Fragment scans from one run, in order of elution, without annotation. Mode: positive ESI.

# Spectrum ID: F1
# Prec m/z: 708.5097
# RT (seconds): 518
#m/z	norm. int.
261.1088	206
327.0703	330
365.1304	310
383.1383	257
384.1548	283
429.2593	342
439.2008	466
440.2057	251
495.2628	999
551.3289	497
607.3899	620
608.3911	357
663.4492	378
664.4450	247
669.9496	221
670.4670	485
705.4914	285
705.5218	287

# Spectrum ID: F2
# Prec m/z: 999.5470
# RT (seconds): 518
#m/z	norm. int.
226.9583	76
314.1913	60
335.1844	67
337.1019	999
337.1982	76
338.1061	161
340.1440	58
369.3662	57
387.2372	57
430.9217	69
471.3453	100
685.4454	140
686.4408	181
700.4801	76
715.4825	60
996.7096	62
997.6660	158
997.7461	106

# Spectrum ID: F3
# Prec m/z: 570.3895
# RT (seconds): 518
#m/z	norm. int.
131.9564	90
151.9665	92
161.0329	97
193.0822	90
230.0000	93
287.1586	108
291.1910	164
299.1620	92
301.1775	93
325.2523	101
386.1658	95
456.3607	95
499.8599	104
505.3811	92
529.4451	93
566.9135	97
567.3986	113
570.3846	999

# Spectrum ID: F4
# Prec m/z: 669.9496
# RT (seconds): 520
#m/z	norm. int.
226.9547	846
265.9561	380
283.1971	352
317.1664	658
347.2266	431
361.2078	426
389.2335	369
648.0823	346
665.4776	369
666.4633	403
666.5102	346
667.1179	970
667.4320	709
667.4911	999
667.5945	516
667.7944	341
667.9516	505
668.4179	426

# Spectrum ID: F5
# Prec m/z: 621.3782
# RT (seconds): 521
#m/z	norm. int.
98.9894	120
158.9712	115
181.1195	159
209.0782	187
313.1800	999
314.1829	245
315.1817	260
361.2377	149
362.2334	97
362.2864	95
363.2122	107
379.7433	99
553.3947	930
554.3926	264
555.3995	136
617.4301	128
618.4498	294
619.4590	403

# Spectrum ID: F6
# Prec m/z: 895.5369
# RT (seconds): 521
#m/z	norm. int.
226.9531	133
263.1985	84
313.1807	825
314.1813	209
315.1817	108
364.1836	97
365.1390	288
367.2078	96
368.2181	98
553.3925	999
554.3912	361
555.3984	114
597.3948	95
599.4066	81
613.3931	90
891.5906	81
892.6625	123
893.6447	139

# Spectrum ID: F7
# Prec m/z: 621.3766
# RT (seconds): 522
#m/z	norm. int.
137.0535	110
144.9630	122
158.9586	162
164.9199	148
263.1526	108
307.1958	104
313.1784	598
314.1866	158
321.1702	104
336.1927	138
361.2300	124
478.8110	104
497.7927	106
551.4353	164
553.3876	471
589.4116	110
618.4567	198
619.4589	999

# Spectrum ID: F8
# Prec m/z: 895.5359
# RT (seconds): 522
#m/z	norm. int.
149.1190	125
226.9551	236
293.1723	109
313.1814	523
314.1806	158
345.1996	125
365.1382	229
365.1948	156
366.1334	200
447.8956	120
529.3333	125
553.3892	999
554.3945	332
555.3892	125
556.3922	127
645.3677	131
892.9645	136
893.6479	142

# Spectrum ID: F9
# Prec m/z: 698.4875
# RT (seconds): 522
#m/z	norm. int.
158.9642	70
226.9499	141
294.9420	55
403.2491	55
417.2263	71
418.2362	47
430.9046	49
447.2671	52
629.4662	47
637.4159	48
669.4471	58
669.9689	81
694.9945	42
695.5324	143
696.4590	59
696.5278	90
696.8830	44
698.4885	999

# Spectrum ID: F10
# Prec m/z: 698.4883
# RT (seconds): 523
#m/z	norm. int.
158.9616	23
226.9529	58
243.1770	21
289.1399	17
294.9474	27
417.2249	81
430.9127	19
437.2976	18
445.2590	22
631.4822	22
669.4674	32
673.1299	25
694.5668	21
695.5407	68
696.0053	25
696.5285	27
696.7731	26
698.4904	999

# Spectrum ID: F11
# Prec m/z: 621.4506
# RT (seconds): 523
#m/z	norm. int.
120.8445	69
142.9689	74
185.1159	81
194.7784	82
211.0927	180
313.1783	117
363.2911	69
364.2506	71
369.2351	71
412.4384	80
433.3477	83
434.3452	88
553.3892	88
597.8434	72
618.4638	90
619.4576	455
619.9412	100
621.4545	999

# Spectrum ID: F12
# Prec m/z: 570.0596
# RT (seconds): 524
#m/z	norm. int.
158.9589	118
164.9181	68
219.1291	72
226.9527	165
261.1495	72
265.9673	97
270.2522	69
287.1945	68
314.2713	83
317.1740	118
317.2324	69
343.2293	122
362.9235	83
397.3939	69
491.8669	70
499.3848	94
567.4471	106
570.0582	999

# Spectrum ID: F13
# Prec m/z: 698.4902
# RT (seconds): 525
#m/z	norm. int.
226.9511	17
239.1267	10
312.2994	13
413.2670	10
417.2274	10
418.2256	11
419.2239	10
515.3471	11
669.4627	11
669.9591	16
673.7681	12
695.4025	11
695.5118	29
695.9895	12
696.4646	10
696.5059	12
696.5413	12
698.4909	999

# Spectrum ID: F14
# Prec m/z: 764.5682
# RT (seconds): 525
#m/z	norm. int.
289.1357	107
293.1428	85
359.2020	76
378.2271	76
417.2299	94
469.2450	79
478.2953	83
481.3286	76
509.3408	76
697.5630	83
698.4955	140
699.5287	89
701.4962	100
761.5386	143
761.5771	112
762.5142	108
762.5491	168
764.5724	999

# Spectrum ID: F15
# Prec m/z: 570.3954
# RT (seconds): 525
#m/z	norm. int.
158.9661	199
226.9526	305
261.1511	124
283.8046	126
293.2211	133
313.1833	115
315.1795	179
327.2289	133
335.7967	122
343.2435	124
362.9352	161
365.9455	119
483.3532	115
499.3637	161
503.4228	115
567.4073	128
568.4061	276
570.3938	999

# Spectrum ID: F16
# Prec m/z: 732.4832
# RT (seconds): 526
#m/z	norm. int.
158.9653	68
164.9517	94
192.9515	69
206.1007	72
226.9503	86
337.0911	72
341.2118	71
365.1780	67
697.4752	153
697.9890	68
698.4890	999
698.9905	718
699.4905	526
699.9961	203
706.1342	75
706.4945	64
729.5316	223
730.5414	243

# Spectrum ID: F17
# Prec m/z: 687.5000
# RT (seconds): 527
#m/z	norm. int.
173.1527	328
214.1534	244
271.9306	184
272.1948	214
371.2423	223
379.2532	237
401.2329	444
402.2290	253
467.2878	166
617.4365	166
620.5281	184
652.4629	200
666.8112	287
683.4988	280
684.4866	444
684.9622	373
685.4440	999
685.4987	853

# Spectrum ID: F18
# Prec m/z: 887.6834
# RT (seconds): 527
#m/z	norm. int.
149.1354	52
158.9622	80
164.9203	58
226.9490	84
233.1170	68
237.1072	64
361.2028	60
365.1385	99
592.8860	50
604.3533	52
627.3632	61
627.4080	54
629.3898	58
631.4194	129
882.8607	50
884.6439	85
885.6423	168
887.6843	999

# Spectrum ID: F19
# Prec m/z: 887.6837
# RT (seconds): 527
#m/z	norm. int.
107.0802	41
157.1069	42
189.1637	43
215.1413	41
262.0709	41
351.2119	50
365.1338	54
601.3518	59
613.3876	53
629.4091	78
631.4231	93
632.4006	45
632.4418	73
747.5517	45
884.6238	76
884.6829	62
885.6304	147
887.6809	999

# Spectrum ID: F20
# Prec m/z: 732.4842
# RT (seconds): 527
#m/z	norm. int.
158.9667	42
226.9542	66
267.1623	36
420.2387	43
447.2773	35
475.2818	36
662.9891	33
697.4862	68
697.9820	49
698.3697	44
698.4902	999
698.6697	37
698.9931	594
699.4948	448
699.9937	175
700.5048	33
729.5352	60
730.5376	77

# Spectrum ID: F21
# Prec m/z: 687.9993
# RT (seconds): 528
#m/z	norm. int.
142.9417	201
173.1549	284
214.1537	382
231.1981	273
401.2264	318
401.2685	193
403.2442	302
403.2757	185
443.2962	196
543.3913	191
657.4599	220
666.7870	217
675.4621	223
684.4807	567
685.4460	686
685.5023	999
686.1472	268
686.4758	790

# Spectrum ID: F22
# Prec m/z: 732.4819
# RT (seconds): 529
#m/z	norm. int.
226.9527	78
422.1533	25
617.4576	27
634.7526	25
694.4545	28
697.5099	30
698.3823	25
698.4875	999
698.6423	27
698.9888	849
699.4920	325
699.9850	120
700.4976	35
707.8337	27
728.5490	33
729.1376	36
729.5414	85
730.5237	47

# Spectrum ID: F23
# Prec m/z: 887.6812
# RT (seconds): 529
#m/z	norm. int.
240.1499	45
327.1465	45
351.2151	71
365.1380	58
512.2979	45
535.9877	47
545.4072	62
570.3681	50
599.3398	53
629.4180	64
630.3666	45
631.4208	60
645.4736	58
856.5784	50
883.6088	47
884.6978	64
885.6516	242
887.6766	999

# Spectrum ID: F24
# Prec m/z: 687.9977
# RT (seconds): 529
#m/z	norm. int.
115.1107	274
116.1149	261
117.0918	291
173.1533	471
175.1269	284
214.1578	561
226.9512	284
231.1961	317
371.2407	271
401.2355	494
429.2643	544
617.4138	261
667.1130	521
684.4755	277
685.4412	678
685.4961	565
686.1395	294
686.4842	999

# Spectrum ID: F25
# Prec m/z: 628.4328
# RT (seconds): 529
#m/z	norm. int.
137.0441	90
226.9503	197
233.1086	132
344.8522	87
345.1976	121
347.2146	182
373.2349	98
375.2480	105
441.3277	126
485.3547	136
487.3465	101
545.3552	89
562.4627	84
570.0500	95
624.3748	92
625.4782	191
625.7725	95
628.4391	999

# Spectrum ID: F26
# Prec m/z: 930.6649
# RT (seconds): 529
#m/z	norm. int.
167.0644	73
226.9526	125
338.7094	88
401.9283	79
551.3854	78
589.4645	84
673.4763	78
698.4869	71
843.5793	102
903.0407	79
926.6906	143
927.6506	176
927.6618	196
927.6902	280
927.7085	144
928.6778	142
928.7206	334
930.6565	999

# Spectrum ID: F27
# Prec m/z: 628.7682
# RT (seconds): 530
#m/z	norm. int.
217.0840	152
252.2073	108
317.1741	106
319.2066	104
320.1950	134
329.2858	101
343.2321	145
346.1985	108
347.1708	104
347.2276	124
373.2413	106
563.4654	106
586.3922	106
604.9160	117
623.5095	101
625.4802	163
626.9552	108
628.7649	999

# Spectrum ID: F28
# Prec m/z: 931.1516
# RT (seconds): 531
#m/z	norm. int.
243.0239	107
265.9619	182
293.9962	121
362.9337	153
435.2366	115
507.8778	107
566.9056	109
585.4407	117
617.3875	119
661.4487	136
698.0580	113
815.0504	125
846.6308	171
877.3856	136
926.6827	125
927.6682	324
928.6544	278
931.1565	999

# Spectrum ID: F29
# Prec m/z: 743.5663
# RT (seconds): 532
#m/z	norm. int.
129.9882	82
164.9281	60
226.9485	89
251.0883	75
307.1695	62
413.2700	82
485.2841	180
487.2938	120
487.3001	75
491.9587	63
505.8203	64
677.4672	65
677.5035	72
686.8156	63
739.5820	68
741.5314	174
741.6011	86
743.5634	999

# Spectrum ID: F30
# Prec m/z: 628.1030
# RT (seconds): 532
#m/z	norm. int.
158.9654	130
217.0750	107
275.1181	83
317.1691	160
319.2277	80
340.3588	83
345.2083	110
347.2221	217
481.3344	81
485.3630	105
545.3701	92
567.4096	89
595.4284	86
605.8918	84
620.3577	90
624.6393	83
625.4778	127
628.1014	999

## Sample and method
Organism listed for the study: Homo sapiens
MS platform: maXis
Study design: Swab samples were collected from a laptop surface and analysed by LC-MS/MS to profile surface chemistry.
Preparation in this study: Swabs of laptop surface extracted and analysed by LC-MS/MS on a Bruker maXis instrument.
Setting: laptop surface
Material: laptop surface swab
Dataset: laptop v3
